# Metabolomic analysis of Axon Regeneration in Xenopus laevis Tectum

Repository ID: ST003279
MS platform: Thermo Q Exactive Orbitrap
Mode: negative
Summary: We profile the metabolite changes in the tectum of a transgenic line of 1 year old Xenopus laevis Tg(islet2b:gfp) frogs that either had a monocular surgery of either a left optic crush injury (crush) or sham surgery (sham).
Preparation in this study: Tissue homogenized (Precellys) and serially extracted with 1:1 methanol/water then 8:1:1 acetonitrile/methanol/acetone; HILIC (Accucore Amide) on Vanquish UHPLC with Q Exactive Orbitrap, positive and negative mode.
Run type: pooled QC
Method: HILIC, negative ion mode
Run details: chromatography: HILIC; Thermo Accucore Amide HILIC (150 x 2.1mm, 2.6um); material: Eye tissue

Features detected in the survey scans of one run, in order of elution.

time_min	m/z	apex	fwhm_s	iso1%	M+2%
3.85	276.111	6.2e3	14	-	-
3.89	158.846	9.3e4	9	-	-
3.89	189.931	6.8e4	12	-	-
3.89	105.018	6.6e4	17	-	-
3.89	196.811	6.2e4	18	16	-
3.89	215.138	5.9e4	19	-	-
3.89	201.122	4.8e4	20	-	-
3.89	180.973	3.8e4	13	-	-
3.89	176.817	3.2e4	20	-	-
3.89	126.935	2.7e4	24	-	-
3.89	158.978	2.6e4	8	-	-
3.89	197.803	2.5e4	5	-	-
3.89	174.088	2.4e4	14	-	-
3.89	172.111	2.3e4	6	-	-
3.89	91.012	2.0e4	7	-	-
3.89	392.193	1.9e4	21	-	-
3.89	172.148	1.8e4	13	-	-
3.89	91.026	1.8e4	9	-	-
3.89	134.046	1.7e4	20	-	-
3.89	293.176	1.5e4	30	-	-
3.89	245.947	1.3e4	19	-	-
3.89	89.023	1.2e4	10	-	-
3.89	119.993	1.2e4	8	-	-
3.89	368.085	1.1e4	7	-	-
3.89	91.014	1.1e4	10	-	-
3.89	140.985	1.1e4	10	-	-
3.89	117.018	1.1e4	19	-	-
3.89	115.003	1.1e4	7	-	-
3.89	90.995	1.1e4	8	-	-
3.89	199.800	1.0e4	6	-	-
3.89	158.072	1.0e4	8	-	-
3.89	118.930	9.3e3	12	-	-
3.89	138.019	9.3e3	9	-	-
3.89	90.990	8.3e3	9	-	-
3.89	299.100	6.9e3	13	-	-
3.89	119.946	6.5e3	8	-	-
3.89	87.715	6.3e3	8	-	-
3.89	148.949	6.1e3	5	-	-
3.89	208.059	5.8e3	13	-	-
3.89	227.130	5.6e3	13	-	-
3.89	150.002	5.5e3	10	-	-
3.90	156.056	4.9e4	14	-	-
3.90	264.136	2.4e4	13	-	-
3.90	566.347	2.0e4	26	30	-
3.90	540.331	1.8e4	13	30	-
3.90	172.081	1.6e4	7	-	-
3.90	224.803	1.3e4	7	-	-
3.90	538.316	1.3e4	20	-	-
3.90	267.074	6.8e3	13	-	-
3.90	144.056	6.7e3	8	-	-
3.94	381.161	1.0e5	7	24	35
3.94	198.808	8.7e4	26	-	-
3.94	232.109	8.3e4	7	-	-
3.94	165.000	8.0e4	15	-	-
3.94	157.871	7.4e4	6	-	-
3.94	196.811	7.4e4	4	-	-
3.94	260.141	7.2e4	8	17	-
3.94	180.899	7.2e4	14	-	-
3.94	246.125	6.9e4	20	-	-
3.94	128.959	6.7e4	18	-	-
3.94	107.993	5.1e4	10	-	-
3.94	386.075	4.8e4	7	-	-
3.94	305.964	3.6e4	7	-	-
3.94	298.097	3.5e4	16	-	-
3.94	209.833	3.0e4	7	-	-
3.94	221.852	2.7e4	4	-	-
3.94	126.935	2.6e4	4	-	-
3.94	213.803	2.3e4	7	-	-
3.94	219.091	2.3e4	9	-	-
3.94	105.959	2.3e4	6	-	-
3.94	418.081	2.3e4	15	-	-
3.94	293.090	2.2e4	18	-	-
3.94	114.016	2.0e4	14	-	-
3.94	88.003	1.8e4	8	-	-
3.94	211.806	1.8e4	7	-	-
3.94	164.004	1.7e4	5	-	-
3.94	287.078	1.5e4	14	-	-
3.94	192.051	1.5e4	9	-	-
3.94	316.948	1.5e4	7	-	-
3.94	118.004	1.4e4	15	-	-
3.94	263.115	1.4e4	15	-	-
3.94	141.867	1.2e4	6	-	-
3.94	130.956	1.2e4	6	-	-
3.94	257.047	1.1e4	13	-	-
3.94	180.813	1.1e4	10	-	-
3.94	138.005	1.1e4	7	-	-
3.94	135.019	9.9e3	20	-	-
3.94	252.014	9.5e3	7	-	-
3.94	172.096	9.5e3	6	-	-
3.94	268.182	9.5e3	8	-	-
3.94	129.055	9.3e3	14	-	-
3.94	173.108	8.6e3	12	-	-
3.94	87.008	7.5e3	9	-	-
3.94	272.063	7.1e3	27	-	-
3.94	325.108	7.1e3	17	-	-
3.94	117.020	6.9e3	9	-	-
3.94	254.012	6.9e3	10	-	-
3.94	309.067	6.7e3	12	-	-
3.94	436.072	6.3e3	12	-	-
3.94	187.100	5.6e3	7	-	-
3.94	146.908	5.5e3	12	-	-
3.96	170.870	1.1e5	5	-	-
3.96	223.798	1.0e5	5	-	-
3.96	172.867	7.4e4	4	-	-
3.96	125.899	6.2e4	7	-	-
3.96	328.128	5.5e4	7	-	-
3.96	345.184	5.4e4	9	-	-
3.96	125.898	4.1e4	7	-	-
3.96	134.863	4.1e4	8	-	-
3.96	178.815	3.8e4	7	-	-
3.96	146.938	3.7e4	15	-	-
3.96	300.097	3.6e4	5	-	-
3.96	250.112	3.4e4	19	-	-
3.96	307.961	3.3e4	7	-	-
3.96	185.865	2.9e4	5	-	-
3.96	191.855	2.9e4	7	-	-
3.96	182.896	2.8e4	7	-	-
3.96	321.103	2.4e4	4	-	-
3.96	159.869	2.4e4	16	-	-
3.96	227.794	2.3e4	5	-	-
3.96	179.902	2.3e4	14	-	-
3.96	284.081	2.3e4	15	-	-
3.96	204.944	2.2e4	7	-	-
3.96	127.896	2.0e4	7	-	-
3.96	214.880	1.9e4	5	-	-
3.96	238.858	1.7e4	4	-	-
3.96	142.896	1.7e4	14	-	-
3.96	165.836	1.7e4	7	-	-
3.96	103.014	1.6e4	8	-	-
3.96	258.916	1.6e4	5	-	-
3.96	191.000	1.5e4	20	-	-
3.96	159.878	1.5e4	6	-	-
3.96	188.933	1.5e4	4	-	-
3.96	153.991	1.4e4	5	-	-
3.96	126.880	1.4e4	8	-	-
3.96	215.800	1.2e4	5	-	-
3.96	177.844	1.1e4	13	-	-
3.96	192.928	1.0e4	7	-	-
3.96	273.828	9.7e3	3	-	-
3.96	230.007	9.7e3	16	-	-
3.96	87.715	9.0e3	7	-	-
3.96	75.007	8.2e3	4	-	-
3.96	138.906	8.1e3	12	-	-
3.96	87.708	7.7e3	4	-	-
3.96	194.924	7.7e3	9	-	-
3.96	634.596	7.7e3	6	-	-
3.96	144.894	6.7e3	9	-	-
3.96	206.789	6.2e3	4	-	-
3.97	68.994	5.4e4	8	-	-
4.04	391.190	8.8e4	8	32	-
4.04	200.805	8.0e4	4	-	-
4.04	128.959	7.9e4	4	-	-
4.04	232.109	7.8e4	7	-	-
4.04	345.184	7.4e4	4	22	-
4.04	246.125	6.4e4	7	-	-
4.04	260.141	6.3e4	7	-	-
4.04	225.796	5.9e4	4	15	-
4.04	305.964	5.7e4	6	-	-
4.04	135.970	5.5e4	7	-	-
4.04	182.896	5.2e4	7	-	-
4.04	201.122	5.0e4	7	-	-
4.04	307.961	4.6e4	4	-	-
4.04	187.107	4.5e4	7	-	-
4.04	157.870	4.2e4	4	-	-
4.04	191.855	4.1e4	5	-	-
4.04	300.097	3.9e4	7	-	-
4.04	185.865	3.8e4	6	-	-
4.04	178.815	3.5e4	3	-	-
4.04	219.091	3.1e4	4	-	-
4.04	88.003	2.8e4	7	-	-
4.04	238.858	2.6e4	4	-	-
4.04	159.869	2.6e4	3	-	-
4.04	309.959	2.6e4	6	-	-
4.04	284.081	2.4e4	4	-	-
4.04	172.066	2.3e4	6	-	-
4.04	270.066	2.0e4	8	-	-
4.04	164.004	2.0e4	7	-	-
4.04	89.023	1.9e4	7	-	-
4.04	240.855	1.8e4	13	-	-
4.04	239.760	1.7e4	5	-	-
4.04	192.929	1.6e4	12	-	-
4.04	288.088	1.6e4	6	-	-
4.04	222.830	1.5e4	3	-	-
4.04	287.152	1.4e4	10	-	-
4.04	263.115	1.3e4	9	-	-
4.04	311.169	1.3e4	13	-	-
4.04	243.755	1.3e4	6	-	-
4.04	273.828	1.3e4	4	-	-
4.04	789.431	1.2e4	4	-	-
4.04	141.867	1.2e4	14	-	-
4.04	215.800	1.1e4	3	-	-
4.04	143.864	9.4e3	9	-	-
4.04	248.887	7.9e3	6	-	-
4.04	219.845	7.9e3	10	-	-
4.04	98.906	6.5e3	19	-	-
4.04	720.321	5.9e3	9	-	-
4.08	162.982	1.0e5	30	-	-
4.08	68.994	8.9e4	9	-	-
4.08	144.991	8.8e4	10	-	-
4.08	344.979	4.6e4	9	-	-
